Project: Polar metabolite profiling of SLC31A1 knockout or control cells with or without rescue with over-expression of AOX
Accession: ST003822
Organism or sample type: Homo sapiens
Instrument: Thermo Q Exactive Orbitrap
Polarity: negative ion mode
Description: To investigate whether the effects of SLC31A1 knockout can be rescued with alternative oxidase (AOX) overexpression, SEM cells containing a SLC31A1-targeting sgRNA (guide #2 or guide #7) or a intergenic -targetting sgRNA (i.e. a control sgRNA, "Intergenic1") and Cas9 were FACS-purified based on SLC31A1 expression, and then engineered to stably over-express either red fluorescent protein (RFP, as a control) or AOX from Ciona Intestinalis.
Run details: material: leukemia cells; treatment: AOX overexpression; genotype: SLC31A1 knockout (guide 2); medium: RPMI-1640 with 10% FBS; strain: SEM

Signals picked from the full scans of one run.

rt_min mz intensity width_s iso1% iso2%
8.38 487.095 8.7e4 27 - -
8.38 497.096 8.7e4 13 - -
8.38 325.067 8.5e4 6 - -
8.38 353.090 7.9e4 7 - -
8.41 145.020 1.1e6 7 - -
8.41 336.063 1.0e6 18 - -
8.41 144.968 4.5e5 6 - -
8.41 369.085 4.2e5 13 - -
8.41 125.024 3.2e5 19 - -
8.41 234.062 3.1e5 10 - -
8.41 155.035 2.7e5 28 - -
8.41 193.036 2.4e5 18 - -
8.41 233.067 1.9e5 16 - -
8.41 372.023 1.8e5 19 - -
8.41 134.988 1.8e5 15 - -
8.41 125.007 1.7e5 7 - -
8.41 215.056 1.7e5 16 - -
8.41 207.051 1.7e5 18 - -
8.41 343.034 1.6e5 8 - -
8.41 411.097 1.6e5 24 - -
8.41 364.069 1.2e5 7 - -
8.41 368.089 1.2e5 13 - -
8.41 273.062 1.1e5 6 - -
8.41 173.046 1.0e5 6 - -
8.42 255.992 2.6e5 10 - -
8.43 165.047 1.0e6 12 - -
8.43 231.062 4.9e5 10 3 -
8.43 212.002 2.6e5 18 - -
8.43 98.025 2.3e5 30 - -
8.43 402.014 1.7e5 10 9 -
8.43 375.057 1.2e5 19 - -
8.43 365.072 1.0e5 9 - -
8.43 185.987 9.8e4 6 - -
8.43 242.176 8.3e4 4 - -
8.43 238.065 8.2e4 12 - -
8.45 269.014 1.7e5 13 - -
8.46 123.061 2.5e5 15 - -
8.46 142.015 1.8e5 30 - -
8.46 145.027 1.6e5 12 - -
8.46 183.000 1.5e5 6 - -
8.46 134.025 1.2e5 9 - -
8.46 607.940 1.1e5 10 - -
8.46 395.046 1.0e5 9 - -
8.46 260.992 1.0e5 4 - -
8.46 138.986 1.0e5 6 - -
8.46 269.030 9.6e4 4 - -
8.46 445.100 9.2e4 9 - -
8.46 238.978 8.7e4 4 - -
8.47 353.071 3.8e5 12 - -
8.48 168.012 9.7e5 12 - -
8.48 357.068 5.5e5 12 - -
8.48 331.088 4.5e5 9 - -
8.48 329.073 3.1e5 9 - -
8.48 86.025 2.3e5 6 - -
8.48 93.035 1.4e5 15 - -
8.48 513.089 1.2e5 15 - -
8.48 345.068 1.1e5 7 - -
8.48 317.051 9.9e4 27 - -
8.50 203.020 1.1e6 16 - -
8.50 145.021 9.8e5 13 - -
8.50 112.988 5.4e5 6 - -
8.50 196.055 1.7e5 22 - -
8.50 304.068 1.6e5 13 10 -
8.50 222.999 1.5e5 10 - -
8.50 143.108 1.3e5 13 - -
8.50 262.057 1.2e5 6 - -
8.50 358.072 9.8e4 6 - -
8.50 451.022 9.4e4 11 - -
8.52 291.072 7.8e5 24 - -
8.52 378.066 8.4e4 12 - -
8.53 163.074 7.3e5 13 - -
8.53 364.057 7.0e5 6 - -
8.53 154.062 5.4e5 12 - -
8.53 383.064 5.0e5 15 - -
8.53 312.066 4.2e5 11 22 -
8.53 439.091 3.9e5 9 16 -
8.53 221.030 3.0e5 7 - -
8.53 223.046 3.0e5 18 - -
8.53 333.046 2.8e5 21 - -
8.53 187.023 2.2e5 13 - -
8.53 74.025 2.0e5 19 - -
8.53 438.094 1.6e5 10 - -
8.53 171.139 1.5e5 13 - -
8.53 355.034 1.4e5 12 - -
8.53 393.067 1.3e5 4 - -
8.53 283.046 1.1e5 4 - -
8.53 389.053 1.1e5 4 - -
8.53 237.125 1.0e5 12 - -
8.53 144.002 1.0e5 6 - -
8.53 156.001 1.0e5 9 - -
8.53 316.068 1.0e5 4 - -
8.53 380.065 1.0e5 4 - -
8.53 390.036 9.9e4 12 - -
8.53 350.043 9.8e4 3 - -
8.53 353.091 9.1e4 4 - -
8.53 521.115 9.0e4 4 - -
8.53 241.036 8.7e4 4 - -
8.53 359.062 8.6e4 4 - -
8.53 360.095 8.0e4 4 - -
8.53 406.072 8.0e4 4 - -
8.55 130.051 1.6e6 15 - -
8.55 164.985 4.1e5 9 - -
8.55 144.968 3.8e5 12 - -
8.55 165.099 2.8e5 4 - -
8.55 145.063 2.8e5 4 - -
8.55 266.060 2.3e5 16 - -
8.55 198.986 1.6e5 12 - -
8.55 289.057 1.1e5 16 - -
8.55 325.041 9.5e4 4 - -
8.55 185.112 8.8e4 6 - -
8.55 354.075 8.1e4 10 - -
8.57 440.152 1.2e5 10 - -
8.58 122.991 2.3e5 31 - -
8.58 226.018 1.9e5 25 - -
8.58 229.036 1.8e5 13 - -
8.58 290.100 1.5e5 25 - -
8.58 166.015 1.5e5 13 - -
8.58 166.054 1.3e5 7 - -
8.58 205.036 1.2e5 7 - -
8.58 462.078 9.3e4 16 - -
8.58 183.007 8.5e4 6 - -
8.58 151.994 8.5e4 6 - -
8.60 112.988 7.9e5 6 - -
8.60 439.149 5.1e5 11 - -
8.60 165.020 4.1e5 12 - -
8.60 381.085 2.8e5 11 - -
8.60 242.080 2.3e5 9 - -
8.60 229.083 2.0e5 13 - -
8.60 111.020 1.7e5 30 - -
8.60 145.051 1.6e5 7 - -
8.60 127.040 1.5e5 10 - -
8.60 460.078 1.4e5 15 - -
8.60 319.031 1.4e5 9 - -
8.60 309.083 1.4e5 7 - -
8.60 401.057 1.2e5 13 - -
8.60 380.091 1.1e5 25 - -
8.60 138.986 1.0e5 6 - -
8.60 422.144 9.5e4 9 - -
8.60 402.117 9.4e4 9 - -
8.60 331.556 8.4e4 7 - -
8.62 513.120 8.7e4 7 - -
8.63 119.035 9.0e5 16 - -
8.63 106.996 5.8e5 33 - -
8.63 461.075 5.2e5 12 - -
8.63 88.988 4.6e5 39 - -
8.63 664.120 4.3e5 12 33 5
8.63 363.057 3.8e5 13 - -
8.63 91.022 3.3e5 36 - -
8.63 419.064 2.8e5 13 - -
8.63 292.073 1.6e5 16 - -
8.63 153.031 1.5e5 18 - -
8.63 121.041 1.4e5 15 - -
8.63 383.986 1.3e5 15 - -
8.63 381.049 9.9e4 13 - -
8.63 370.007 9.2e4 10 - -
8.63 294.069 9.1e4 6 - -
8.63 418.069 8.7e4 12 - -
8.63 283.046 7.9e4 4 - -
8.65 318.097 4.1e5 9 13 -
8.65 408.060 1.4e5 22 - -
8.65 278.999 9.3e4 7 - -
8.65 319.048 1.2e6 5 - -
8.65 343.043 9.1e5 13 - -
8.65 171.007 6.9e5 9 - -
8.65 369.004 4.3e5 15 - -
8.65 218.031 3.9e5 7 - -
8.65 177.004 2.5e5 6 - -
8.65 151.051 2.5e5 9 - -
8.65 256.096 2.5e5 9 - -
8.65 135.056 2.4e5 28 - -
8.65 318.052 2.4e5 6 - -
8.65 95.980 2.3e5 10 - -
8.65 92.048 1.9e5 7 - -
8.65 116.983 1.7e5 9 - -
8.65 331.049 1.6e5 10 - -
8.65 127.999 1.3e5 6 - -
8.65 232.984 1.3e5 3 - -
8.65 248.050 1.2e5 6 - -
8.65 382.066 1.1e5 18 - -
8.65 379.070 1.0e5 7 - -
8.65 279.036 8.7e4 4 - -
8.65 271.058 8.3e4 12 - -
8.67 620.103 8.9e4 9 - -
8.68 71.014 1.4e6 9 - -
8.68 348.063 1.4e6 4 - -
8.68 353.993 9.1e5 13 - -
8.68 76.970 3.9e5 28 - -
8.68 217.036 3.5e5 10 - -
8.68 428.096 1.6e5 9 - -
8.68 362.041 1.4e5 4 - -
8.68 413.095 1.3e5 7 - -
8.68 495.078 1.3e5 4 - -
8.68 283.068 1.2e5 9 - -
8.68 344.046 1.2e5 13 - -
8.68 615.184 1.1e5 4 - -
8.68 411.079 1.0e5 22 - -
8.68 407.064 1.0e5 9 - -
8.68 365.019 9.5e4 3 - -
8.68 288.045 8.8e4 4 - -
8.70 449.075 2.6e5 13 - -
